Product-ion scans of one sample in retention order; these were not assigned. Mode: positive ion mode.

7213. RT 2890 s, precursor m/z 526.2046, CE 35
  507.906:100
  480.195:70
  382.878:47
  496.869:43
  441.765:37
  512.361:33
  455.768:30
  342.280:24
  490.872:22
  502.676:20
  509.250:20
  481.347:17
  390.050:16
  240.930:11
  429.929:11
  459.253:10
  472.111:9
  484.778:9
  412.127:9
  415.122:8
  482.063:8
  425.131:8

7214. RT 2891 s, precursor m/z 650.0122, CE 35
  573.149:100
  549.345:47
  608.630:41

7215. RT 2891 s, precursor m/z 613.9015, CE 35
  295.200:100
  597.273:79
  518.352:70
  595.825:68
  530.224:55
  591.796:54
  555.240:46
  198.908:46
  585.213:42
  356.276:36
  405.163:34
  358.188:27
  525.056:27
  373.396:25
  359.271:21

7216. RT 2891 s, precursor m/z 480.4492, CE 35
  462.391:100
  445.042:97
  461.671:78
  348.227:62
  279.151:55
  417.070:51
  437.304:50
  375.222:45
  357.771:42
  209.060:41
  208.206:39
  373.079:37
  471.376:36
  176.817:36
  463.027:35
  407.261:34
  227.191:30
  252.130:29
  357.042:26
  411.947:26
  424.105:26
  255.238:25

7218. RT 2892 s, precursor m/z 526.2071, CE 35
  507.794:100
  319.888:52
  491.172:44
  482.200:44
  448.313:42
  425.126:32
  402.943:30
  372.356:29
  511.176:27
  348.194:24
  384.130:23
  271.219:21
  480.720:21
  395.089:20
  431.514:19
  490.306:19
  236.972:18
  453.719:16
  419.354:15
  198.036:14
  325.391:14
  526.202:14

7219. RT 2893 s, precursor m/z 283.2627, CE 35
  265.198:100
  247.197:37
  149.042:18
  95.024:15
  109.100:15
  135.024:10
  225.086:10
  121.057:10
  163.128:8
  209.216:8
  267.039:7
  165.112:6
  151.147:6
  92.928:6
  123.014:6
  137.109:5
  266.100:5
  255.174:5
  96.873:4
  177.123:4

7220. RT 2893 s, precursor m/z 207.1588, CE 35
  151.040:100
  133.036:52
  145.057:31
  89.001:22
  189.039:7

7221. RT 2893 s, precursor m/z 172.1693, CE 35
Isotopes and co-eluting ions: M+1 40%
  130.958:100
  155.098:49
  154.037:29
  115.976:24
  89.099:22
  130.002:16
  89.908:12
  87.964:10
  59.913:8
  56.917:5

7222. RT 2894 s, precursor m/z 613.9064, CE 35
  595.248:100
  381.394:81
  196.165:74
  596.117:70
  379.438:60
  409.651:49
  376.283:49
  465.803:46
  439.272:42
  569.535:26

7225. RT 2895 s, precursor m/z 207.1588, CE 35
  150.986:100
  133.044:47
  145.043:32
  88.985:19
  189.096:9

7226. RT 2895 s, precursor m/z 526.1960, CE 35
  508.108:100
  445.121:85
  296.890:60
  168.944:46
  448.436:41
  323.188:29
  427.877:29
  266.129:28
  492.331:25
  513.849:25
  327.287:24
  438.522:23
  442.079:20
  504.360:15
  508.987:15

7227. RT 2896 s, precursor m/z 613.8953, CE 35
  465.297:100
  541.893:44
  472.238:37
  595.925:35
  586.341:35
  563.394:27
  521.845:27
  518.947:27
  571.863:24
  357.189:24
  390.254:21
  461.908:19
  584.390:16
  335.173:15
  365.387:10

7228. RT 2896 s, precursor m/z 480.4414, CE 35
  461.800:100
  445.236:37
  463.274:34
  424.220:33
  462.669:27
  457.018:25
  443.054:25
  222.998:24
  471.451:21
  330.881:19
  343.144:16
  421.973:16
  439.181:15
  420.987:14
  385.220:14
  393.241:14
  239.273:13
  325.192:13
  163.161:9
  359.828:9
  269.093:9
  229.103:9

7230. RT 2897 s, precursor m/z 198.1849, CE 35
  96.917:100
  82.985:94
  121.024:62
  95.018:49
  106.914:47
  80.991:45
  68.930:44
  92.989:43
  114.029:35
  100.028:30
  111.012:29
  128.041:29
  125.055:21
  180.150:18
  85.908:18
  78.990:17
  71.922:17
  109.049:13
  156.169:13
  163.109:13
  70.976:13
  135.084:13

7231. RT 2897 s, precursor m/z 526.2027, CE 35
  480.067:100
  466.297:41
  472.541:29
  484.040:26
  512.109:25
  340.127:24
  462.876:23
  440.203:22
  508.384:22
  367.305:21
  489.856:20
  482.287:19
  369.908:18
  366.231:13
  463.692:12
  480.943:10

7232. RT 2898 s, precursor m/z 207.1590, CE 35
  151.031:100
  133.066:47
  145.015:30
  88.949:18
  189.120:7

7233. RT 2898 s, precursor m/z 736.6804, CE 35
  693.616:100
  718.141:51
  672.216:48
  630.313:31
  716.859:29
  474.903:20

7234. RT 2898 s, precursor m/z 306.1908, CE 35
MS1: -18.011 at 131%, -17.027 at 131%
  288.934:100
  288.062:54
  271.056:30
  265.029:26
  243.171:18
  260.296:15
  228.931:12
  261.135:11
  278.109:9
  290.225:8
  216.073:8
  275.955:7
  247.068:6
  186.960:6
  169.150:5
  97.015:5
  165.833:4
  263.956:4

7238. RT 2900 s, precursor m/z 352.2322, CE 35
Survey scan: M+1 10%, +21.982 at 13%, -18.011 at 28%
  334.118:100
  288.797:43
  131.085:14
  112.898:13
  137.059:11
  111.014:9
  120.972:7
  159.114:6
  122.884:6
  220.244:6
  114.890:6
  334.984:6
  290.159:6
  179.051:5
  278.019:5
  306.920:5
  277.066:5
  253.287:5
  270.831:4
  316.347:4
  222.977:4
  175.189:4

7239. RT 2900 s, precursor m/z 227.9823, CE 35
  186.972:100
  210.074:11
  209.068:5

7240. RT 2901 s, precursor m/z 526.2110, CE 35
  507.995:100
  509.602:72
  518.014:32
  179.180:31
  201.227:28
  355.441:26
  297.085:21
  503.517:19
  479.896:17
  374.126:16
  427.999:16
  488.182:15
  409.009:14
  483.025:11
  481.327:11
  467.058:11
  325.243:11
  277.240:11
  259.818:7

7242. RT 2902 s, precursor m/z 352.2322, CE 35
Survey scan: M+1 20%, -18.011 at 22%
  334.207:100
  288.955:55
  288.224:31
  113.069:21
  137.161:19
  239.245:17
  130.994:16
  179.101:13
  111.056:12
  316.286:12
  123.075:12
  101.135:8
  141.075:7
  342.781:7
  219.240:7
  254.813:7
  221.986:7
  311.127:7
  329.173:6
  169.139:6
  165.041:6
  191.094:6

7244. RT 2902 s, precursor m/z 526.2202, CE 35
  481.541:100
  363.779:50
  508.456:45
  480.180:38
  511.689:36
  354.294:35
  468.298:32
  340.252:31
  291.308:27
  466.815:23
  462.747:20
  265.006:19
  427.652:18
  485.127:16
  406.418:15
  482.913:14
  489.667:14
  299.130:12

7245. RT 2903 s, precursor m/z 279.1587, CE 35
  204.890:100
  148.917:48
  166.892:17
  261.111:16
  221.168:16
  243.276:6
  232.886:5
  121.138:4

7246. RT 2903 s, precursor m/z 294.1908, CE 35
  249.007:100
  276.020:14
  276.876:6
  253.049:5
  258.813:4

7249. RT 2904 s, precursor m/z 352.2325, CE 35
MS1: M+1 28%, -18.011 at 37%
  334.324:100
  288.983:50
  112.968:27
  123.056:20
  333.671:20
  254.877:17
  155.112:13
  179.132:12
  310.863:12
  270.922:10
  101.029:9
  137.122:9
  154.089:8
  108.895:7
  138.941:7
  306.096:6
  293.215:6
  230.960:5
  169.088:5
  321.119:4
  131.086:4

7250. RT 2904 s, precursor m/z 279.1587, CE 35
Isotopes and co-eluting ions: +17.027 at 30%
  204.862:100
  261.103:28
  148.984:24
  234.834:10
  221.184:8
  243.100:6
  219.074:6
  146.919:5
  220.079:5
  187.132:4
  237.962:4
  200.913:4

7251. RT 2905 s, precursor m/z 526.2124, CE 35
  467.081:100
  483.382:38
  485.348:27
  490.346:23
  508.336:23
  386.202:16
  268.038:14
  203.169:12
  313.314:11
  475.444:10
  472.104:9
  299.331:8
  175.203:8
  470.867:8
  495.354:8
  240.245:7

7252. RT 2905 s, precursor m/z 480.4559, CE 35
  462.041:100
  444.210:47
  437.682:43
  420.299:34
  407.966:33
  367.786:30
  303.765:30
  463.031:27
  341.186:27
  464.888:26
  187.106:26
  167.100:25
  137.010:20
  183.088:20
  444.872:20
  450.063:20
  423.327:17
  349.172:16
  438.714:16
  235.098:15
  378.233:12
  321.033:12

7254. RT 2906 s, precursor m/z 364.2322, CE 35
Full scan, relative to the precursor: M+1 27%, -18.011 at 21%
  346.239:100
  122.997:55
  169.011:54
  347.156:27
  115.043:24
  300.699:24
  328.234:22
  203.215:18
  124.942:15
  215.065:14
  240.928:14
  283.106:12
  138.893:12
  201.026:11
  355.730:10
  195.138:9
  322.167:9
  140.983:9
  323.242:9
  164.968:8
  150.958:7
  305.065:7

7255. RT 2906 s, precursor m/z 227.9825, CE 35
  186.955:100
  209.095:4

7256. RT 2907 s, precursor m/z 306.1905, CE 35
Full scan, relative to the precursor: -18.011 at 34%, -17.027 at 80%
  289.089:100
  288.164:92
  259.901:49
  265.122:37
  242.946:37
  270.994:34
  290.360:20
  264.050:19
  297.204:19
  168.933:15
  270.159:12
  151.883:11
  193.077:9
  297.963:9
  278.301:9
  97.112:8
  187.032:7
  237.191:7
  248.774:7
  249.818:6
  202.065:6
  257.239:5

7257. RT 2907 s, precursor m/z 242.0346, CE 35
  200.870:100
  224.119:71
  223.082:32
  205.219:20
  206.116:15
  214.075:14
  212.968:13
  198.226:10
  224.993:9
  80.927:8
  134.998:7
  196.238:6
  137.002:6
  207.222:6
  147.997:5
  179.115:5
  197.054:4

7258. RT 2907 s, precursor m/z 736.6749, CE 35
  718.372:100
  675.957:70
  639.194:43
  706.336:39
  627.129:23

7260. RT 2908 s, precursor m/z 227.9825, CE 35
  186.832:100
  210.158:6

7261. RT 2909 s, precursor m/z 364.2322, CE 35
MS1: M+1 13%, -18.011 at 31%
  346.182:100
  300.788:46
  114.984:45
  347.059:44
  169.033:38
  123.046:36
  251.161:31
  241.077:21
  108.987:21
  312.830:20
  317.932:19
  267.179:16
  233.089:15
  242.208:15
  126.987:15
  329.052:13
  165.061:12
  181.147:12
  242.981:11
  172.986:11
  175.095:10
  227.132:10

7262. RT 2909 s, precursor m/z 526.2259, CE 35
  508.037:100
  490.158:36
  464.078:29
  517.694:28
  484.883:26
  484.001:22
  509.162:18
  373.424:17
  301.887:15
  319.969:14
  459.213:14
  506.153:14
  470.907:13
  435.765:12
  476.569:12
  482.097:11
  496.300:11
  485.855:8
  445.823:8

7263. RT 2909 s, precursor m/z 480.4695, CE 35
  420.981:100
  462.365:70
  389.090:69
  438.990:63
  267.299:54
  407.025:47
  450.528:44
  402.888:37
  443.867:35
  425.980:35
  445.297:34
  453.110:30
  398.130:25
  159.144:23
  456.817:23
  363.061:22
  434.752:20
  282.157:20
  349.263:19
  378.970:19
  187.237:19
  165.098:17

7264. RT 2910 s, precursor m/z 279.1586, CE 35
  204.842:100
  261.215:33
  149.021:29
  235.274:8
  200.944:8
  166.922:8
  120.865:7
  94.973:6
  237.265:4

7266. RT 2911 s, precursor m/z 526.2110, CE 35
  450.423:100
  508.414:95
  503.314:91
  438.341:87
  465.423:66
  493.358:61
  467.999:56
  417.307:49
  313.225:39
  436.370:38
  243.975:31
  509.398:31
  491.376:29
  426.155:24
  461.883:18
  322.394:15
  480.370:14

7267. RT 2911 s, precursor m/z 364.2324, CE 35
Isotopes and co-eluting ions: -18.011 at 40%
  300.886:100
  123.005:51
  346.140:48
  168.948:32
  251.007:31
  114.895:25
  267.184:23
  260.747:20
  305.037:19
  318.047:18
  243.062:16
  211.013:15
  142.886:14
  138.912:14
  346.966:13
  240.259:10
  241.027:10
  226.749:10
  120.982:10
  150.863:9
  329.205:9
  209.008:9

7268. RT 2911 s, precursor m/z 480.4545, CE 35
  462.421:100
  353.286:66
  381.321:42
  433.906:41
  439.935:32
  287.847:30
  438.825:27
  471.024:23
  367.188:23
  453.093:23
  379.306:23
  419.226:23
  463.070:23
  311.225:22
  350.815:21
  218.780:19
  229.044:19
  340.978:18
  447.817:16
  376.302:15
  420.873:15
  152.914:14

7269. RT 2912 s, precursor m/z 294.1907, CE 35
  249.034:100
  276.028:19
  230.815:9
  277.079:4

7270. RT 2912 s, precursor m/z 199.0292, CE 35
  96.957:100
  82.933:99
  158.030:61
  121.007:61
  80.921:60
  111.026:55
  107.028:53
  94.952:53
  68.924:46
  181.096:45
  92.965:44
  114.084:34
  100.066:28
  85.977:24
  163.113:20
  128.140:19
  124.946:18
  71.969:16
  78.913:15
  135.150:14
  139.131:14
  84.111:13

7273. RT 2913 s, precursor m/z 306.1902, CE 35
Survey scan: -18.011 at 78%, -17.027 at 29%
  289.068:100
  288.059:74
  264.897:68
  243.098:42
  261.131:32
  260.144:22
  186.881:20
  283.083:14
  182.975:12
  278.124:11
  169.047:11
  271.027:11
  140.926:11
  223.208:10
  175.131:10
  142.986:9
  261.815:8
  165.168:8
  163.029:7
  249.854:7
  195.138:6
  262.877:6

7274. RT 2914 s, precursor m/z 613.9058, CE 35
  465.197:100
  596.444:100
  591.881:98
  451.373:84
  438.323:79
  177.173:65
  577.616:44
  314.974:43
  510.232:36
  551.117:30
  356.249:26
  595.266:25
  267.133:25
  518.014:23
  553.523:22
  489.422:19
  355.294:19
  542.042:19

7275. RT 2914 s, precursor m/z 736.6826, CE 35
  705.137:100
  722.773:84
  718.853:84
  676.373:81
  683.549:46
  717.005:27
  640.529:21
  721.863:14

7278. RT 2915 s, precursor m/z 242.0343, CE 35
  200.936:100
  224.180:49
  223.260:24
  195.993:8
  206.112:7
  109.057:5
  187.150:5
  213.845:5
  121.081:5
  95.108:5
  196.883:4

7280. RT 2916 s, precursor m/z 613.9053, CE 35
  595.395:100
  483.517:54
  568.040:41
  373.233:40
  450.397:32
  597.026:29
  448.332:15
  534.259:13

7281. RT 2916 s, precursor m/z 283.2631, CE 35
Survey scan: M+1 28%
  265.196:100
  247.247:28
  121.062:15
  95.050:11
  149.055:11
  122.996:9
  109.025:9
  135.086:9
  163.112:7
  225.160:6
  137.040:5
  241.167:5
  124.927:5
  239.045:5
  83.028:4

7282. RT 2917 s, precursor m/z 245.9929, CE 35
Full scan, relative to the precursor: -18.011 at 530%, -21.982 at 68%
  204.935:100
  200.219:26
  228.958:23
  200.974:18
  228.192:15
  183.012:12
  187.141:8
  171.149:5
  213.141:5
  188.091:5
  175.147:4
  218.067:4
  198.244:4

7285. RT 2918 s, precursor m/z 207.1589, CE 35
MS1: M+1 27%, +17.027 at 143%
  151.105:100
  133.012:51
  144.979:31
  89.009:22
  189.152:11

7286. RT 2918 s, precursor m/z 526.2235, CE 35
  483.128:100
  507.948:78
  508.563:54
  481.664:50
  439.240:45
  479.826:44
  209.139:39
  509.372:33
  505.918:31
  462.079:30
  411.352:27
  484.698:24
  153.919:19
  243.953:19
  383.341:17
  337.100:15
  278.095:15
  424.019:11
  511.027:11

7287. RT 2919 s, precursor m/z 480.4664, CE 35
  462.700:100
  463.395:44
  417.176:44
  398.975:38
  435.126:37
  444.289:26
  340.312:23
  158.855:22
  452.177:21
  382.193:21
  439.860:18
  320.972:15
  236.117:15
  380.152:11
  444.923:10
  434.052:10
  381.392:10
  318.312:10
  189.043:7
  179.077:7
  164.195:6

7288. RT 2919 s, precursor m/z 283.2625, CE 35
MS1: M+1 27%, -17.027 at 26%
  265.158:100
  94.991:19
  135.079:17
  109.060:16
  149.041:13
  120.971:10
  225.130:6
  169.091:5
  195.127:5
  177.021:5
  138.875:5
  205.196:5
  183.117:5
  136.983:5
  267.174:4
  165.122:4
  163.161:4
  111.039:4
  241.195:4

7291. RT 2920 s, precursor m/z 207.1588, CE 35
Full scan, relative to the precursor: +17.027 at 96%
  150.973:100
  133.047:55
  145.044:32
  88.989:20
  189.076:11

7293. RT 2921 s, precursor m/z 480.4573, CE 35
  463.178:100
  462.224:55
  445.005:49
  349.414:44
  313.373:39
  139.106:31
  420.317:27
  340.414:27
  223.128:27
  251.040:25
  408.254:23
  296.195:22
  165.009:21
  249.162:20
  154.981:20
  441.713:20
  417.398:19
  176.956:19
  421.201:17
  157.176:16
  331.231:16
  278.175:15

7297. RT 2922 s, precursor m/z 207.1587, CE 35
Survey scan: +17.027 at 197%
  150.951:100
  133.021:50
  145.010:35
  88.961:20
  189.153:9
  165.181:4

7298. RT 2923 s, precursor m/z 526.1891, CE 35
  508.574:100
  466.958:25
  378.073:23
  465.954:23
  491.165:21
  472.452:19
  463.398:19
  482.288:15
  479.465:15
  354.142:14
  507.580:12
  363.204:12
  338.369:12
  480.519:9
  436.216:8
  428.375:6
  176.075:6

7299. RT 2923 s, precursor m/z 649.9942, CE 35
  633.235:100
  590.725:96
  621.330:68
  309.289:56
  436.172:55
  601.365:54
  589.215:41
  615.010:37

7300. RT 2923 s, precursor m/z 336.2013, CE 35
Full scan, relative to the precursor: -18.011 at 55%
  318.845:100
  318.085:85
  123.053:72
  300.891:44
  169.109:28
  290.888:24
  273.027:24
  113.090:22
  251.181:16
  138.928:15
  294.688:13
  115.134:12
  201.098:12
  305.024:12
  124.879:11
  101.009:10
  276.047:10
  276.941:10
  233.049:9
  159.163:9
  225.021:8
  178.082:8

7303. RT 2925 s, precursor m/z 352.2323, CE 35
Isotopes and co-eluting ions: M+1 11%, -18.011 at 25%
  334.152:100
  288.755:78
  113.067:16
  137.078:16
  123.037:15
  294.068:14
  306.910:13
  181.104:12
  130.846:12
  224.163:10
  101.011:9
  308.021:9
  254.788:9
  178.897:8
  317.127:7
  282.273:7
  138.983:6
  305.292:5
  124.883:5
  199.080:4
  156.895:4
  185.049:4

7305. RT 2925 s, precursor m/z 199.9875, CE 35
  158.965:100
  182.059:5

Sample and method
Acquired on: LTQ-FT (Thermo Fisher Scientific)
Sample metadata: a blank or control run
Title: LC-MS analysis of parsley
Repository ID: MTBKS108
